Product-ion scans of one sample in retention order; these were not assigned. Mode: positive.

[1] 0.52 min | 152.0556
#m/z, intensidade
152.0566, 1000
147.1125, 25
147.0337, 29
136.0401, 27
135.0293, 78
133.9264, 26
129.0208, 52
128.0145, 32
127.0363, 41
121.0313, 45
106.0648, 36
86.9919, 33
76.0402, 49

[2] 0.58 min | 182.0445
#m/z, intensidade
182.0468, 1000
168.0461, 78
165.0569, 67
163.0559, 50
160.0475, 81
159.9711, 586
158.9741, 87
154.0508, 346
153.0685, 98
148.0399, 59
145.0365, 89
144.0708, 84
137.0614, 78
136.0750, 207
136.0381, 274
135.0487, 64
131.9752, 333
126.9703, 59
123.0438, 95
120.0462, 53
119.0512, 159
118.9591, 89
115.9822, 89
113.9789, 106
113.9619, 120
110.0568, 70
97.9691, 61
90.9696, 89

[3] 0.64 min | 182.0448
#m/z, intensidade
182.0475, 1000
176.9806, 50
168.0061, 57
164.0957, 54
163.0725, 34
159.9699, 69
155.0575, 57
154.0510, 444
151.0355, 38
142.0693, 42
141.9585, 174
139.9602, 44
136.0410, 409
135.0591, 50
129.9747, 31
126.0561, 40
120.9138, 40
115.9800, 94
113.9664, 61
97.9913, 52
97.9676, 124
95.9733, 55

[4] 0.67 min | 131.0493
#m/z, intensidade
131.0497, 265
122.0130, 65
103.0542, 1000
95.0500, 93
86.0967, 222

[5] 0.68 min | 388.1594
#m/z, intensidade
371.1813, 45
370.3554, 34
366.9962, 37
346.0020, 45
322.0983, 44
302.1437, 41
268.1274, 41
259.1295, 41
228.0462, 42
218.1604, 35
204.1004, 40
198.1352, 57
196.0957, 37
196.0697, 35
194.0987, 38
192.0670, 46
186.0899, 45
185.1203, 34
174.0915, 37
167.0914, 143
166.0876, 1000
147.0708, 72
140.0352, 42
130.0863, 37
125.9934, 41
120.0806, 426
118.0667, 40
83.0885, 34

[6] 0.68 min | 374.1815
#m/z, intensidade
372.1458, 113
358.1622, 92
350.0814, 63
330.1921, 69
329.2130, 66
310.9911, 95
308.1224, 77
307.0435, 100
298.1892, 87
296.1232, 74
291.7720, 84
263.0818, 69
237.0958, 84
213.1219, 98
209.1024, 412
188.0632, 63
183.0941, 140
167.0236, 95
166.0867, 826
157.1086, 92
146.0897, 82
139.0567, 108
129.0999, 161
120.0810, 1000
111.0943, 66
103.0433, 66
100.0953, 87
84.0842, 66

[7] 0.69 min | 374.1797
#m/z, intensidade
372.1962, 35
357.1712, 39
339.2182, 27
330.1592, 27
314.1158, 27
310.0595, 30
281.9048, 30
229.9263, 30
228.1376, 41
211.0669, 39
209.1004, 72
201.1223, 65
197.1331, 33
191.0897, 55
184.8597, 38
181.0628, 28
174.9893, 26
167.0896, 106
166.0860, 1000
163.0984, 37
155.1037, 26
153.9682, 34
131.0481, 53
121.0851, 50
120.0817, 419
94.9903, 54
89.0601, 26
84.0435, 35

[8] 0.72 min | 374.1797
#m/z, intensidade
358.1816, 35
354.1716, 26
343.0219, 26
268.1304, 38
264.1444, 27
230.1003, 29
213.9249, 31
212.1022, 29
209.1006, 213
201.1242, 26
198.1028, 41
167.0912, 89
166.0864, 1000
166.0145, 30
163.0974, 77
163.0767, 27
149.0593, 42
147.0972, 31
130.0525, 25
127.0915, 31
122.0716, 30
121.0810, 56
120.0806, 736
103.0559, 38
103.0377, 31
100.0744, 25
89.0633, 25
77.0592, 25

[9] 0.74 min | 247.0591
#m/z, intensidade
247.0616, 1000
245.0659, 402
234.0495, 103
231.1123, 121
230.1330, 89
230.0479, 255
213.0991, 121
212.0947, 277
206.9180, 89
200.1389, 94
195.0602, 237
192.0330, 156
190.0565, 94
187.0679, 103
186.0360, 156
179.0265, 107
177.0501, 103
169.0929, 134
160.0753, 94
158.0191, 89
152.0680, 112
145.0586, 134
143.1192, 89
141.1081, 183
140.0679, 107
137.1081, 130
101.0668, 112
99.0461, 107

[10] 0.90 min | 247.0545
#m/z, intensidade
245.0658, 1000
239.0849, 100
229.1554, 127
229.1177, 105
228.1306, 314
207.9451, 159
204.0456, 105
202.2392, 241
202.1298, 91
200.1410, 168
193.9891, 164
193.8685, 95
190.9095, 95
187.0196, 150
184.1512, 95
184.0830, 145
182.0776, 191
166.0849, 82
142.0895, 114
141.1070, 86
133.1018, 127
133.0170, 123
132.1006, 100
129.0064, 114
120.0467, 86
114.0643, 118
100.0342, 118
87.0476, 91

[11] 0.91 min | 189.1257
#m/z, intensidade
189.1242, 389
171.1101, 79
167.9706, 63
159.9807, 104
155.0259, 152
152.0530, 92
146.0646, 104
144.1354, 98
143.1168, 940
134.0432, 70
132.1032, 1000
95.0837, 89
86.0964, 570

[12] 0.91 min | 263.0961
#m/z, intensidade
263.0978, 1000
253.0844, 88
253.0648, 68
246.0866, 72
245.0813, 104
244.1356, 86
237.1405, 61
232.1157, 61
232.0740, 142
223.0246, 77
219.1388, 54
216.0899, 56
205.0137, 133
201.9815, 54
200.1009, 149
199.0977, 70
196.0058, 56
193.0137, 99
192.0247, 59
171.9850, 83
170.0701, 59
147.0813, 81
146.0594, 72
134.0645, 81
132.0529, 59
130.0854, 79
129.0607, 86
116.9635, 65

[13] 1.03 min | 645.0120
#m/z, intensidade
642.9095, 510
641.5093, 449
639.9991, 408
636.9564, 408
574.1112, 531
560.0912, 469
557.0944, 551
522.0602, 490
518.7701, 673
510.1406, 571
502.0156, 877
495.9270, 612
476.8351, 551
435.0271, 490
429.1398, 449
405.0612, 531
384.0850, 612
382.9651, 510
345.0164, 551
325.0475, 408
324.0934, 694
306.0643, 490
285.9350, 653
281.0101, 776
234.0683, 551
158.0743, 408
152.9152, 449
145.1581, 1000

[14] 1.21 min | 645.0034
#m/z, intensidade
645.0094, 1000
642.6595, 229
616.1203, 253
603.0195, 964
596.7220, 301
582.9818, 410
557.8854, 253
553.0412, 229
549.1873, 373
528.5795, 265
525.2277, 349
523.9735, 277
474.0689, 373
437.0077, 410
425.1099, 349
413.2423, 253
408.2678, 422
346.3626, 433
342.9511, 361
341.9237, 433
312.2796, 217
312.0272, 217
279.0734, 277
270.0678, 229
266.0390, 241
239.0371, 385
234.0968, 265
222.1169, 229

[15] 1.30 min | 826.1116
#m/z, intensidade
789.1721, 61
771.8864, 105
747.0050, 88
742.1539, 59
704.9351, 88
679.8993, 64
630.5448, 59
624.0161, 59
622.0296, 1000
575.5117, 81
560.1254, 74
558.0278, 100
414.9645, 59
389.9940, 108
354.9299, 66
325.1262, 51
310.9893, 59
274.9264, 69
232.9258, 61
222.9293, 59
205.0990, 546
204.9893, 51
189.0712, 127
188.0665, 135
175.0607, 66
168.0589, 71
159.0920, 74
146.0624, 81

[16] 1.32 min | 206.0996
#m/z, intensidade
189.0764, 121
188.0706, 1000
170.0611, 74
159.0940, 109
147.0590, 27
146.0612, 295
144.0839, 55
143.0703, 30
142.0648, 20
132.0835, 71
130.0607, 22
118.0655, 161

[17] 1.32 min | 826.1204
#m/z, intensidade
730.2256, 72
677.3979, 58
645.0885, 47
626.5450, 47
624.0411, 56
623.0253, 130
622.4637, 79
622.0326, 1000
621.9513, 112
557.9814, 74
540.0042, 166
502.9371, 61
483.8947, 54
477.9920, 142
413.9763, 63
403.9234, 52
393.1387, 47
366.9851, 52
324.0941, 72
291.9395, 47
289.9492, 49
269.9328, 70
243.9446, 74
205.0988, 220
188.0711, 202
159.9557, 76
146.0587, 54
131.0674, 106

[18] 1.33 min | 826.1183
#m/z, intensidade
802.6325, 44
764.9318, 49
736.2387, 44
656.3121, 43
645.4996, 38
623.0325, 151
622.0276, 1000
620.9936, 46
548.9930, 41
543.0840, 72
540.0046, 50
518.9465, 43
462.0903, 38
405.8113, 60
393.8760, 56
357.0999, 37
356.1148, 46
332.1429, 44
331.9527, 49
292.9196, 58
274.9305, 41
241.0164, 37
233.0013, 53
227.9218, 37
206.0992, 46
205.0987, 363
188.0724, 307
118.0639, 78

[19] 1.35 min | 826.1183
#m/z, intensidade
763.1456, 44
754.6570, 46
660.1838, 44
624.0334, 53
623.0262, 253
622.0289, 1000
565.1418, 70
540.0228, 46
517.0083, 52
505.6892, 44
475.9885, 74
435.9751, 61
413.9729, 64
413.1447, 43
349.9689, 50
326.9760, 46
290.0071, 43
289.9350, 43
247.9339, 73
227.9185, 41
205.0953, 189
205.0628, 46
204.0637, 41
189.0742, 99
188.0696, 296
146.0643, 46
144.0780, 52
118.0686, 61

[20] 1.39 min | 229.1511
#m/z, intensidade
224.9969, 118
224.9350, 77
210.7572, 95
204.9677, 100
203.0194, 181
202.0189, 81
186.9519, 190
182.9589, 176
182.1271, 109
182.0927, 489
181.9586, 122
173.0346, 86
172.0279, 127
165.0601, 100
145.9281, 95
142.0885, 95
128.9450, 104
119.0880, 86
118.9404, 113
117.0680, 104
116.0715, 538
114.9686, 100
98.0611, 190
86.0978, 1000

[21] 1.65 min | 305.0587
#m/z, intensidade
303.1622, 322
282.0462, 311
281.9198, 333
251.0072, 300
242.0884, 300
235.0839, 1000
218.0396, 289
216.0560, 311
213.0039, 278
211.9741, 344
206.9696, 289
205.0166, 344
200.0529, 322
187.1159, 278
187.0115, 278
185.0453, 267
181.0433, 267
177.0469, 489
173.0078, 289
171.0512, 344
162.9408, 289
159.1167, 911
158.0173, 300
133.0162, 300
131.0446, 333
130.9797, 311
126.9591, 300
114.0629, 311

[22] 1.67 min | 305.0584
#m/z, intensidade
305.0598, 1000
303.1076, 45
286.1674, 44
285.7214, 57
281.0619, 54
279.0654, 62
274.9240, 55
265.0664, 72
263.0555, 44
261.0591, 81
248.0384, 55
246.0624, 54
231.0755, 45
215.1381, 45
205.0702, 55
201.0149, 52
199.0754, 65
194.9817, 44
187.1012, 136
181.1196, 45
179.0000, 50
177.0418, 156
161.0797, 44
159.1155, 47
151.0276, 45
142.1209, 45
118.0292, 60
84.0431, 92

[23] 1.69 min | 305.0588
#m/z, intensidade
305.0593, 1000
303.1906, 58
303.1414, 68
302.7010, 47
280.8927, 47
280.0779, 66
276.9179, 66
270.0734, 78
265.1331, 62
265.0711, 58
263.1312, 69
263.0564, 47
244.0367, 49
239.0844, 46
205.0210, 82
202.1084, 46
200.1327, 69
195.0584, 93
178.9977, 69
177.0466, 104
175.1118, 64
159.1109, 91
144.0487, 51
136.0385, 46
133.0188, 55
122.9724, 51
115.0077, 53
109.0646, 46

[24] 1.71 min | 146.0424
#m/z, intensidade
146.0418, 1000
140.0495, 160
135.0483, 140
133.9788, 190
133.0346, 530
133.0125, 150
132.9058, 160
126.0442, 425
125.0452, 155
123.9645, 125
122.0429, 170
119.0019, 125
118.9448, 125
100.0293, 175
91.0250, 155
87.0215, 240

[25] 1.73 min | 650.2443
#m/z, intensidade
650.2384, 290
632.2438, 218
614.2183, 147
534.2288, 251
451.1936, 124
445.1483, 1000
427.1340, 316
391.0725, 104
340.1048, 104
329.1353, 117
328.9756, 101
278.1070, 98
233.0965, 98
214.0745, 98
209.0946, 296
200.0546, 186
188.0902, 140
183.0527, 143
182.0445, 323
180.1131, 107
170.0866, 107
168.0641, 394
150.0571, 323
146.0885, 98
138.0553, 313
136.0387, 303
109.0342, 147
108.0436, 127

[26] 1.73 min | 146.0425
#m/z, intensidade
146.0427, 1000
129.0348, 66
124.9935, 123
122.9908, 86
122.0223, 103
116.9637, 103
113.0354, 271
104.0318, 144
103.0220, 99

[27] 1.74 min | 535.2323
#m/z, intensidade
533.2348, 26
516.5547, 26
452.9118, 29
424.5011, 52
405.0566, 29
392.9674, 27
364.1371, 34
325.0686, 30
323.0663, 34
298.0904, 257
297.0912, 1000
281.9182, 31
277.0858, 26
267.1100, 24
262.1335, 35
261.1319, 194
259.1301, 56
229.1086, 37
215.1389, 27
195.0363, 25
191.1059, 31
186.9641, 36
166.0827, 40
142.0074, 32
141.0717, 49
140.0017, 44
121.0304, 47
116.0646, 30

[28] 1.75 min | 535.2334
#m/z, intensidade
532.1508, 35
520.1533, 32
473.0900, 40
446.5397, 51
441.0278, 32
396.0656, 54
359.9856, 37
343.1263, 40
341.1741, 40
327.0535, 49
308.1099, 37
301.1166, 44
298.0923, 118
297.0925, 1000
287.0911, 37
282.1723, 32
281.1319, 41
261.1351, 381
247.9995, 32
229.1508, 38
213.0382, 41
202.0534, 37
195.0930, 52
183.9871, 34
166.0874, 44
157.0799, 32
112.0527, 38
84.0820, 41

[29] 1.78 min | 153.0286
#m/z, intensidade
153.0315, 1000
151.0154, 89
142.0398, 605
139.0300, 130
134.0298, 150
133.0334, 504
132.9784, 244
129.0311, 118
120.0349, 175
119.0357, 171
116.0264, 110
112.9890, 106
97.0247, 122

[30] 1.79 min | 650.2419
#m/z, intensidade
650.2336, 370
632.2208, 130
622.0430, 127
535.2291, 179
534.2232, 255
451.1990, 161
447.1503, 236
446.1467, 197
445.1482, 1000
427.1352, 191
393.1855, 127
367.1115, 133
329.1363, 197
256.0850, 282
251.1028, 121
228.0921, 191
210.0789, 615
200.0555, 251
192.0721, 206
188.0983, 191
183.0516, 148
182.0454, 767
168.0668, 742
151.0601, 124
150.0557, 803
138.0549, 197
136.0372, 173
109.0262, 127

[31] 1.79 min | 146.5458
#m/z, intensidade
145.0198, 206
135.0503, 1000
133.0340, 980
133.0173, 431
130.0481, 225
128.9577, 186
126.0475, 480
122.0389, 687
121.0895, 186
120.0250, 324
115.0059, 422
114.9718, 235
113.0389, 637
103.0368, 294
100.9922, 333
100.0279, 304
84.0794, 304

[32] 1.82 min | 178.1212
#m/z, intensidade
178.1245, 1000
172.9531, 46
159.9451, 36
155.0623, 73
149.0957, 77
149.0139, 40
135.0511, 79
134.9662, 44
130.0673, 46
119.0832, 50
119.0469, 200

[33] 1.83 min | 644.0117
#m/z, intensidade
644.0145, 1000
610.2025, 80
607.3055, 110
600.1663, 86
573.1155, 89
570.1008, 80
534.6122, 80
525.1323, 101
507.2741, 74
498.0855, 98
447.1039, 104
404.9027, 101
376.1695, 80
346.1475, 80
314.1569, 86
307.9948, 116
307.0558, 80
301.9691, 107
272.9328, 125
265.0905, 80
254.9206, 71
235.1560, 104
229.9465, 77
229.1579, 104
229.0508, 62
158.0822, 92
138.0520, 80
136.1164, 74

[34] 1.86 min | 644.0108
#m/z, intensidade
644.0103, 1000
641.2992, 156
641.0017, 130
611.4485, 110
607.0305, 81
606.6047, 97
553.2499, 97
522.0423, 97
515.8743, 84
508.9407, 84
473.1744, 91
458.1133, 97
429.6615, 133
423.1712, 81
423.1097, 78
418.0571, 84
386.2054, 88
368.1333, 88
367.3441, 143
351.0153, 88
333.1419, 97
306.1058, 84
213.0316, 81
201.8707, 101
196.0829, 110
180.1082, 81
147.1156, 97
132.0296, 88

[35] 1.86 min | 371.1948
#m/z, intensidade
371.1938, 1000
369.0790, 51
361.7745, 63
354.2132, 63
354.1734, 51
351.0680, 62
349.0052, 109
322.0465, 58
307.1260, 80
271.1396, 74
253.1052, 51
252.0371, 65
251.1209, 74
242.9418, 56
237.1015, 56
221.0353, 51
210.0894, 49
205.1372, 60
199.0607, 60
181.0666, 62
180.1031, 54
179.0803, 49
166.0930, 56
160.0551, 47
154.9876, 54
109.0651, 51
87.0524, 71
79.0568, 62

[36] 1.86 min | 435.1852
#m/z, intensidade
435.1833, 1000
433.1547, 100
420.1288, 100
412.0592, 94
397.0956, 97
388.1868, 100
378.7086, 144
374.1318, 107
361.1607, 181
337.0289, 90
312.0203, 100
309.1434, 114
305.0578, 100
300.1635, 107
296.9534, 90
279.1479, 110
259.0375, 100
236.0861, 94
234.1104, 94
230.1573, 147
220.0646, 137
185.0585, 97
184.1037, 117
175.0389, 90
172.0849, 97
156.1034, 107
132.1051, 97
102.0557, 187

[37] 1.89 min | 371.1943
#m/z, intensidade
371.1916, 1000
369.3161, 34
369.1508, 62
353.1908, 53
351.9915, 30
348.7190, 36
336.0045, 33
328.0979, 41
328.0339, 32
303.0690, 35
294.1357, 30
285.1587, 42
262.0471, 34
261.9182, 35
237.1356, 33
234.1662, 39
217.1533, 33
216.9314, 32
209.1209, 32
194.0961, 30
194.0570, 41
186.0928, 35
179.1106, 30
179.0884, 30
166.0920, 39
147.1130, 32
142.0469, 32
130.1431, 39

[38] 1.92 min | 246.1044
#m/z, intensidade
246.1009, 759
240.0954, 293
237.1954, 466
229.0693, 535
227.1393, 448
224.9527, 414
184.0540, 328
182.1491, 345
181.1166, 397
175.0931, 397
157.0741, 776
156.0764, 586
153.0872, 414
134.0988, 759
132.0847, 414
130.0708, 931
129.0629, 483
124.0898, 362
111.0371, 535
84.0836, 1000

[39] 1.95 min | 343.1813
#m/z, intensidade
343.1850, 1000
341.1747, 120
331.8148, 111
304.0795, 79
294.0504, 97
280.1486, 97
277.0283, 91
243.0029, 94
224.1248, 106
215.0663, 91
213.1382, 79
210.0582, 88
196.9825, 88
196.0999, 94
185.0942, 144
184.1138, 103
178.0531, 100
176.0617, 82
170.0619, 100
168.0697, 85
150.0580, 103
141.1073, 85
137.0698, 88
122.0592, 79
121.0631, 79
116.0680, 82
86.0965, 123
85.0628, 120

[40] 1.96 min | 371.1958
#m/z, intensidade
371.1927, 1000
369.1897, 43
364.1990, 39
352.1355, 26
346.0560, 33
340.3022, 33
338.9974, 28
327.0073, 30
306.0851, 28
305.1171, 30
300.1567, 31
292.1642, 31
285.1607, 28
280.1140, 32
253.1340, 27
251.1013, 25
246.1642, 25
234.0601, 26
229.0391, 25
227.1718, 29
209.9922, 34
191.0837, 36
190.0550, 25
170.0792, 26
168.0741, 25
136.0758, 25
132.1015, 35
111.1117, 34

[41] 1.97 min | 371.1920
#m/z, intensidade
371.1928, 1000
369.2424, 34
369.1600, 51
364.3330, 23
354.9769, 25
353.8199, 24
335.1729, 26
332.1663, 21
318.1946, 27
311.1794, 25
276.9656, 28
266.1473, 21
253.0256, 32
247.9240, 22
243.1368, 57
242.0960, 21
227.1703, 21
212.0512, 25
203.0818, 28
197.1114, 25
192.0748, 27
185.1660, 24
164.0741, 22
155.1206, 25
133.0877, 21
124.0894, 29
118.0988, 35
100.0755, 24

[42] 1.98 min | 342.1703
#m/z, intensidade
340.2038, 647
326.1337, 456
326.0709, 559
323.1864, 500
316.1484, 382
313.2327, 397
310.1210, 471
304.0874, 397
296.1739, 544
283.1370, 397
254.1950, 485
253.0584, 382
240.0630, 412
232.1013, 412
217.0162, 441
215.1082, 368
199.0507, 397
191.0803, 412
176.9469, 412
151.0332, 647
140.0718, 485
133.0880, 956
130.0645, 529
127.0844, 426
126.9718, 559
126.0786, 382
115.0259, 397
110.0719, 1000

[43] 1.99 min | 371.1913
#m/z, intensidade
371.1942, 1000
369.2548, 19
369.1601, 24
363.1512, 19
330.0646, 17
311.1665, 17
302.1429, 18
289.0616, 20
282.1772, 16
273.1306, 19
236.1030, 18
235.0517, 17
225.1233, 49
217.1191, 17
214.1252, 19
210.1177, 18
208.0949, 29
191.0136, 21
183.0881, 22
172.0734, 27
167.9454, 16
161.0887, 19
157.1348, 36
146.0924, 19
122.0976, 21
121.0730, 19
118.9237, 16
85.1006, 21

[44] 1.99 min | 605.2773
#m/z, intensidade
605.2739, 474
602.2684, 78
587.2503, 81
578.7305, 84
516.2316, 127
499.2246, 105
499.1871, 81
498.2191, 100
498.0930, 105
393.1761, 84
392.0003, 84
370.1852, 97
344.1410, 154
278.0945, 84
264.0858, 86
262.1406, 94
237.1290, 78
217.0775, 218
216.1361, 89
201.1247, 1000
199.0668, 135
194.1254, 76
189.0878, 111
183.1052, 86
173.0907, 84
166.0824, 132
164.0704, 89
99.0415, 81

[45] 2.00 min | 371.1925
#m/z, intensidade
371.1925, 1000
369.1736, 26
369.1121, 14
362.6689, 14
355.1632, 17
354.1802, 15
353.1806, 36
351.7530, 15
332.9326, 15
285.1615, 38
283.1393, 22
271.1412, 20
253.1306, 21
252.1152, 20
235.1171, 20
213.1364, 14
210.9219, 17
199.1889, 27
198.0331, 15
191.0890, 18
187.0938, 15
185.0687, 15
178.8771, 16
169.1032, 15
166.0830, 14
132.0799, 14
131.0725, 16
86.1028, 23

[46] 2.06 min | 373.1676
#m/z, intensidade
373.1697, 426
371.2533, 60
371.1929, 1000
349.0025, 60
340.2578, 86
339.7225, 78
328.9974, 56
319.0026, 64
296.1432, 66
285.1595, 64
284.1137, 58
283.1445, 113
274.1393, 60
266.9885, 60
259.1160, 60
252.1333, 56
250.1239, 60
247.9339, 58
237.1427, 58
210.0664, 54
207.1189, 60
183.1049, 54
183.0863, 83
179.0932, 62
163.1080, 74
151.1130, 56
138.9876, 66
87.0469, 54

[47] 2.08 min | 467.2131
#m/z, intensidade
467.2084, 375
465.1865, 510
465.1365, 1000
465.0960, 120
465.0635, 90
448.2527, 84
447.1790, 95
430.0635, 84
418.9235, 98
378.1829, 160
369.1519, 84
352.9877, 101
327.0657, 92
296.1064, 90
296.0791, 95
295.0890, 87
286.1754, 90
268.1343, 90
262.0649, 95
261.1420, 190
241.1593, 84
209.0729, 84
187.0696, 92
147.1139, 120
130.0681, 92
120.0437, 90
116.0268, 87
79.0574, 134

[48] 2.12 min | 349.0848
#m/z, intensidade
349.0836, 1000
320.0551, 22
293.0681, 108
292.0811, 34
291.0770, 79
279.1109, 26
268.0292, 30
263.1099, 24
263.0582, 66
263.0309, 25
249.0490, 117
248.0333, 33
239.0786, 44
233.0676, 22
221.0678, 158
219.0316, 58
207.0528, 38
205.0163, 60
203.0217, 37
202.0489, 25
196.0017, 24
195.0522, 74
182.0775, 38
179.0009, 42
177.0446, 60
159.0307, 27
157.0150, 31
151.0287, 40

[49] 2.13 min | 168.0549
#m/z, intensidade
168.0549, 1000
163.0310, 9
161.0087, 7
155.0452, 47
151.0295, 9
148.0580, 137
147.0406, 9
146.0437, 26
143.0067, 7
141.0499, 9
139.0520, 201
138.0519, 11
137.0134, 11
135.0921, 8
135.0502, 66
134.0358, 7
133.0939, 9
133.0324, 31
130.0483, 16
126.0441, 93
122.0462, 7
119.0017, 11
114.9704, 9
113.0364, 49
107.0487, 9
104.0306, 18
98.9732, 8
93.0001, 8

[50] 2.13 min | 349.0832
#m/z, intensidade
349.0830, 1000
343.1506, 16
332.1308, 16
293.0664, 66
291.0752, 117
265.0976, 32
263.0553, 60
251.0744, 19
249.0403, 42
248.0315, 28
239.0820, 42
222.0174, 39
221.0681, 83
219.0530, 37
219.0005, 19
218.0168, 19
205.0322, 26
205.0150, 19
203.0643, 55
196.0060, 22
195.0540, 88
178.9988, 20
177.9911, 21
177.0432, 97
163.0285, 30
159.0338, 72
151.0274, 20
115.0083, 28

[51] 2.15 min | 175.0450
#m/z, intensidade
175.0447, 1000
172.0282, 7
169.0033, 8
163.0285, 11
155.0475, 238
150.9954, 10
147.0461, 6
146.0426, 146
145.9548, 6
143.0405, 7
142.0397, 28
141.0513, 7
140.0304, 6
135.0496, 22
133.0342, 65
133.0161, 16
132.9797, 6
126.0438, 40
124.0304, 7
120.0261, 12
117.0398, 6
113.0358, 11
107.0211, 10
102.0135, 6
98.0127, 11
94.0093, 6
87.0468, 10
74.9753, 9

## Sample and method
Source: Homo sapiens
Instrument: maXis
Study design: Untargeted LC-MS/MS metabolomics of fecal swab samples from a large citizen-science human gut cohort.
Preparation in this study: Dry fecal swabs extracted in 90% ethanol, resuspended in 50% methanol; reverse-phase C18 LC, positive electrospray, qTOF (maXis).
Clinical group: healthy
Material: feces
Extract: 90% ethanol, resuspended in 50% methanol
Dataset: AmericanGut3K dataset
